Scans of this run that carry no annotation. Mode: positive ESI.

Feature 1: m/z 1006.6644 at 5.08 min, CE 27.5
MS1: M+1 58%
87.044 = 587
89.060 = 1000
91.952 = 905
120.956 = 283
133.086 = 775
283.262 = 444
284.264 = 347
309.279 = 396
321.133 = 583
321.169 = 356
367.676 = 332
377.196 = 385
487.195 = 341
635.247 = 378

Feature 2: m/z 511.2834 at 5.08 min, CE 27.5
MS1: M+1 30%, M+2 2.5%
58.028 = 56
91.950 = 141
142.939 = 1000
404.832 = 85

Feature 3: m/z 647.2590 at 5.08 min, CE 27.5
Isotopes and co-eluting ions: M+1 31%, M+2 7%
91.953 = 71
142.939 = 305
164.921 = 1000
184.074 = 36
232.909 = 441
245.769 = 30

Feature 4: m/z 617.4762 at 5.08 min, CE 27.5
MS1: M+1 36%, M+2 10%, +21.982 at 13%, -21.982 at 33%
58.011 = 74
58.925 = 84
91.949 = 115
91.954 = 187
339.253 = 157
384.443 = 88
539.754 = 92
617.476 = 1000

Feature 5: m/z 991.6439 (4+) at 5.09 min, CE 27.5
309.279 = 1000
310.283 = 234
314.779 = 101
401.679 = 109
508.384 = 136
1087.089 = 163
1282.007 = 140
1407.117 = 158
1599.230 = 171
1792.293 = 178

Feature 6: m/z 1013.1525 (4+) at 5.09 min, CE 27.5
294.871 = 139
307.264 = 137
309.280 = 1000
310.285 = 187
417.262 = 130
508.473 = 162
590.346 = 150
992.698 = 168
1600.391 = 177
3948.586 = 235

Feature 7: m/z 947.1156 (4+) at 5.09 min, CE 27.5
264.211 = 97
309.280 = 1000
310.283 = 189
340.162 = 115
354.961 = 109
453.647 = 107
509.920 = 122
518.455 = 123
667.208 = 147
681.442 = 152
861.696 = 134
1134.869 = 139
1150.067 = 139

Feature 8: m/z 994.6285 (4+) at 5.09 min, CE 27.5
279.709 = 374
309.280 = 1000
310.283 = 435
336.597 = 368
544.844 = 432
1022.851 = 472
1326.691 = 510
3828.714 = 788

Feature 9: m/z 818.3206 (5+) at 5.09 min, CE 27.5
309.279 = 1000
310.283 = 166
311.727 = 106
428.223 = 114
859.823 = 138
872.899 = 157
1180.052 = 168
2136.070 = 170
2373.422 = 170

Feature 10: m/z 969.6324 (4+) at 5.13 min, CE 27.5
307.265 = 113
309.280 = 1000
310.283 = 217
316.999 = 96
477.535 = 88
514.650 = 92
702.095 = 95
742.897 = 103
1452.249 = 141

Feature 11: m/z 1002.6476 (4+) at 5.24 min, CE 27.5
283.177 = 84
309.280 = 1000
310.282 = 205
327.202 = 79
384.390 = 79
388.874 = 67
401.527 = 84
770.292 = 82
1207.442 = 91

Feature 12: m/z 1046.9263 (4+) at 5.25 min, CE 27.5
309.280 = 1000
310.284 = 206
483.589 = 165
508.578 = 153
543.504 = 144
562.526 = 124
736.293 = 142
930.830 = 151
1591.171 = 197
1690.583 = 175
2288.046 = 184

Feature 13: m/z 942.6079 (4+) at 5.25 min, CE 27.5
309.279 = 247
327.026 = 52
418.445 = 57
684.131 = 55
711.394 = 58
749.682 = 56
797.176 = 54
849.185 = 58
914.850 = 61
942.608 = 1000
1846.393 = 81
2180.962 = 72
3678.198 = 89

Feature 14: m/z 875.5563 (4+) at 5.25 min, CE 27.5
283.266 = 169
309.279 = 1000
310.285 = 111
312.230 = 116
695.171 = 135
2653.035 = 165
2684.155 = 149

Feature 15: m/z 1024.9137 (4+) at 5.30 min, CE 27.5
280.115 = 83
309.279 = 1000
310.283 = 214
327.203 = 99
371.230 = 114
415.260 = 119
479.959 = 105
703.778 = 129
939.602 = 146
1092.572 = 111
1599.597 = 159
3040.197 = 141

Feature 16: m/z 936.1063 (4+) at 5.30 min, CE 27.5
283.173 = 73
283.265 = 87
286.418 = 73
309.279 = 1000
310.284 = 235
383.681 = 71
409.772 = 81
415.177 = 721
416.180 = 463
471.239 = 495
472.244 = 436
490.740 = 92
527.303 = 625
528.304 = 807
563.229 = 227
564.233 = 358
581.240 = 333
582.241 = 502
584.371 = 145
619.290 = 207
620.297 = 345
637.307 = 237
638.305 = 378
639.435 = 110
640.440 = 105
675.356 = 179
676.358 = 354
693.361 = 107
694.374 = 166
731.416 = 136
732.420 = 442
788.491 = 96
1272.260 = 97
1952.392 = 114
2192.252 = 115
3710.917 = 115

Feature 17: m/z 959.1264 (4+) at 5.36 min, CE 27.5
291.378 = 55
309.280 = 1000
310.283 = 257
327.200 = 92
351.155 = 75
354.566 = 65
466.889 = 67
481.939 = 71
508.469 = 119
669.432 = 72
714.103 = 76
750.813 = 81
1592.486 = 96
2387.089 = 88

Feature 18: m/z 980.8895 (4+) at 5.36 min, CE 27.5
309.279 = 1000
310.282 = 195
320.645 = 49
396.475 = 50
415.257 = 77
425.585 = 47
687.592 = 67
1666.435 = 69
1833.570 = 70
1862.136 = 78
3675.821 = 84

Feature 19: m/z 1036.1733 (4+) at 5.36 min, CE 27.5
309.279 = 1000
310.283 = 189
499.828 = 98
508.478 = 150
513.784 = 106
564.330 = 113
716.536 = 120

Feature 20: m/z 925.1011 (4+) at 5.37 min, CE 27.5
274.661 = 88
309.279 = 1000
310.283 = 231
451.780 = 98
896.488 = 128
1050.928 = 155
1970.948 = 131
2894.416 = 164

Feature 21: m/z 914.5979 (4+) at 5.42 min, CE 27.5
283.264 = 86
309.279 = 1000
310.284 = 167
508.581 = 98
713.650 = 79
1120.640 = 84
1389.517 = 79
1601.358 = 103
2102.596 = 96
2614.816 = 92

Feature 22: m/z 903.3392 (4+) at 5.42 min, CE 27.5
307.266 = 124
309.279 = 1000
310.286 = 220
327.198 = 79
609.552 = 95
629.678 = 121
957.494 = 111
2571.565 = 135

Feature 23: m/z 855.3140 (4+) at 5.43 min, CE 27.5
234.425 = 54
239.892 = 52
307.265 = 68
309.280 = 1000
310.284 = 104
375.092 = 69
508.425 = 97
706.841 = 85
1367.991 = 96

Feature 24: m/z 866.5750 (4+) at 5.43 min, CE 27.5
245.064 = 47
283.265 = 83
309.279 = 1000
310.282 = 131
371.231 = 59
446.018 = 54
455.734 = 62
491.859 = 60
582.004 = 69
638.388 = 89
645.994 = 73
706.049 = 70
825.928 = 82
1202.169 = 76
1588.758 = 126

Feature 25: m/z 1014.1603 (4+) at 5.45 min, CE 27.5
283.177 = 74
285.508 = 61
309.279 = 1000
310.283 = 188
327.203 = 55
348.163 = 57
508.510 = 81
852.102 = 73
860.801 = 66
1588.151 = 108
1689.802 = 90
2243.660 = 100
2653.727 = 97
2711.518 = 93

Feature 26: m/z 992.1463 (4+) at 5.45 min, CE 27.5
307.266 = 63
309.279 = 1000
310.284 = 161
371.228 = 65
415.254 = 78
615.038 = 58
720.776 = 64
775.446 = 56
1009.090 = 67
3307.185 = 78

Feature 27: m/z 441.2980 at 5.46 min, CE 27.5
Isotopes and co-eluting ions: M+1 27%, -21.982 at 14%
91.950 = 374
91.954 = 236
441.298 = 1000

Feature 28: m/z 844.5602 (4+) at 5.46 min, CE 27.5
271.306 = 57
309.279 = 1000
310.283 = 219
346.853 = 86
386.354 = 56
486.245 = 65
573.830 = 71
661.484 = 133
785.481 = 122
1741.890 = 84
2204.569 = 90

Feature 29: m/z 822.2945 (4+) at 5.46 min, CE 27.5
279.612 = 76
307.263 = 142
309.280 = 1000
310.285 = 155
326.778 = 68
429.357 = 87
763.487 = 112
999.978 = 118
2096.465 = 114
2569.990 = 120

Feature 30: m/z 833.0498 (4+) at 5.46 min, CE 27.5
307.261 = 64
309.280 = 1000
310.282 = 154
529.960 = 80
552.402 = 80
782.277 = 98
870.760 = 82
1097.098 = 101
2252.285 = 128

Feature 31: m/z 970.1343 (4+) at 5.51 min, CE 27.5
309.280 = 1000
310.284 = 210
327.201 = 56
344.902 = 45
508.619 = 99
566.767 = 52
1598.453 = 61
2046.613 = 84

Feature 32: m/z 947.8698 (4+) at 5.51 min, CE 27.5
283.176 = 53
309.280 = 1000
310.283 = 164
327.201 = 68
369.493 = 47
412.419 = 48
611.241 = 58
2110.273 = 83
2773.642 = 84
3470.446 = 78
3489.121 = 79
3490.547 = 74

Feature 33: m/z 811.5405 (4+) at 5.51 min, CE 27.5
307.265 = 73
309.279 = 1000
310.283 = 212
448.045 = 67
597.335 = 75
1119.927 = 80
1209.522 = 95
2708.614 = 87
2725.788 = 95
2836.778 = 97

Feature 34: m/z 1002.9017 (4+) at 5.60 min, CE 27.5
309.280 = 1000
310.284 = 235
448.168 = 64
1251.226 = 74
2123.146 = 76
3427.791 = 102

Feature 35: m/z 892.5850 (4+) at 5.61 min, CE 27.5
244.653 = 91
271.669 = 93
293.317 = 113
309.279 = 1000
310.284 = 189
541.641 = 129
562.537 = 110
660.005 = 125
1511.593 = 160
2564.531 = 174

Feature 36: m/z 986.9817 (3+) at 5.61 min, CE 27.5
217.995 = 207
256.688 = 156
292.610 = 209
307.265 = 275
309.279 = 1000
375.979 = 217
421.545 = 173
621.395 = 222
687.551 = 218
1171.846 = 276

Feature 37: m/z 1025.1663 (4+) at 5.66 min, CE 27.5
287.302 = 127
309.280 = 1000
583.915 = 208
1650.908 = 217
1777.083 = 216
1819.904 = 218
3800.664 = 265

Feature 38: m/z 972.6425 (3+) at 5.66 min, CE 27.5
215.325 = 141
243.125 = 149
271.435 = 164
280.955 = 138
291.123 = 166
307.265 = 268
309.280 = 1000
310.284 = 256
320.331 = 170
324.763 = 157
330.205 = 171
407.352 = 177
489.320 = 184
548.626 = 192
934.978 = 220

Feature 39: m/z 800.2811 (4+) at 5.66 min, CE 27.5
233.625 = 75
307.262 = 103
309.280 = 1000
310.282 = 197
379.151 = 88
427.970 = 85
522.890 = 89
538.219 = 88
549.919 = 96
722.763 = 98
782.574 = 221
2128.710 = 125
3048.676 = 137

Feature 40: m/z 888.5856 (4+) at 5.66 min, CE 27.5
309.280 = 1000
310.284 = 166
588.314 = 100
913.358 = 104
1317.548 = 119
1788.865 = 121

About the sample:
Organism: Mus musculus
MS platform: Thermo Q Exactive Orbitrap
Medium: high-fat diet
Treatment: dimethyl fumarate
Material: blood plasma
This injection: chromatography: Reversed phase; Thermo Acclaim C30 (150 x 2.1mm,3um); diet: HFD; sample source: Plasma
Project: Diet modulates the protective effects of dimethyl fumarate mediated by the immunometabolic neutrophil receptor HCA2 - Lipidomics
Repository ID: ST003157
